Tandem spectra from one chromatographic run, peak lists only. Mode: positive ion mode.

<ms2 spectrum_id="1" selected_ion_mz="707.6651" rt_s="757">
<mass>417.096 418.081 435.062 436.104 453.047 631.458 671.477 689.265 689.463 690.546</mass>
<int>48 16 100 18 25 16 21 76 36 22</int>
</ms2>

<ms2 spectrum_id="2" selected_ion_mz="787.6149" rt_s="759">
<mass>409.121 417.047 435.115 436.155 453.037 531.258 689.413 690.439 707.376 708.408</mass>
<int>20 14 100 20 31 13 26 15 85 23</int>
</ms2>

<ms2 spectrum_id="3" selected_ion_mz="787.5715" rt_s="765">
<mass>435.107 436.148 453.131 505.234 531.218 532.179 599.471 707.189 707.509 708.188</mass>
<int>100 20 24 44 56 21 25 26 35 19</int>
</ms2>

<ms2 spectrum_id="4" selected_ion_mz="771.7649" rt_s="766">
<mass>489.212 515.279 681.351 690.371 696.356 697.393 752.082 752.468 753.203 753.487</mass>
<int>22 29 21 18 30 19 36 100 35 44</int>
</ms2>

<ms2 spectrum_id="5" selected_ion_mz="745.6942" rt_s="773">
<mass>355.039 433.110 463.168 464.056 489.213 490.297 491.203 573.354 615.270 727.432</mass>
<int>17 29 100 53 64 18 17 14 13 25</int>
</ms2>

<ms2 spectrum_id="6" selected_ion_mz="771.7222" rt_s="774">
<mass>489.131 490.212 514.315 515.246 516.237 517.100 599.359 600.392 752.512 753.461</mass>
<int>29 26 35 100 24 17 30 21 40 20</int>
</ms2>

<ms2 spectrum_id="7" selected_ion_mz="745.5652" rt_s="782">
<mass>433.031 434.167 463.104 464.131 489.193 491.063 573.429 663.275 726.522 727.343</mass>
<int>24 19 100 44 86 23 18 47 18 18</int>
</ms2>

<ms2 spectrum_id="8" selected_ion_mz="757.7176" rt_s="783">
<mass>475.105 500.210 501.133 501.945 502.197 503.293 573.465 613.405 615.510 674.991</mass>
<int>12 13 100 13 14 14 11 22 23 12</int>
</ms2>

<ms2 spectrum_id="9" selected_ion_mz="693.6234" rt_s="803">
<mass>309.267 311.150 312.161 436.989 504.303 506.138 551.266 551.434 581.151 674.242</mass>
<int>72 100 71 49 32 40 29 32 29 31</int>
</ms2>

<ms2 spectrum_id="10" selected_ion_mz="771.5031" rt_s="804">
<mass>489.227 490.167 491.181 513.163 514.259 515.175 516.229 597.394 598.421 599.394</mass>
<int>63 37 16 65 23 100 37 43 16 36</int>
</ms2>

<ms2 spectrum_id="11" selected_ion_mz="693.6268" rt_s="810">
<mass>410.022 455.178 519.210 536.397 545.177 551.347 551.744 607.305 676.373 691.647</mass>
<int>33 39 52 33 44 100 56 46 69 37</int>
</ms2>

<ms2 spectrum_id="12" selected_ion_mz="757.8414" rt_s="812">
<mass>392.212 500.191 501.169 502.126 503.196 550.834 567.272 613.352 614.301 658.297</mass>
<int>40 39 100 66 40 30 33 48 36 31</int>
</ms2>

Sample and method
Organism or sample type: Fungi
Mass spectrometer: amaZon X
Preparation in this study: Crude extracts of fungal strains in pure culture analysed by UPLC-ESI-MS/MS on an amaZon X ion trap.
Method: UPLC-ESI-MS/MS, amaZon X
Material: crude extract of pure fungal culture
Setting: root endosphere isolate
Study: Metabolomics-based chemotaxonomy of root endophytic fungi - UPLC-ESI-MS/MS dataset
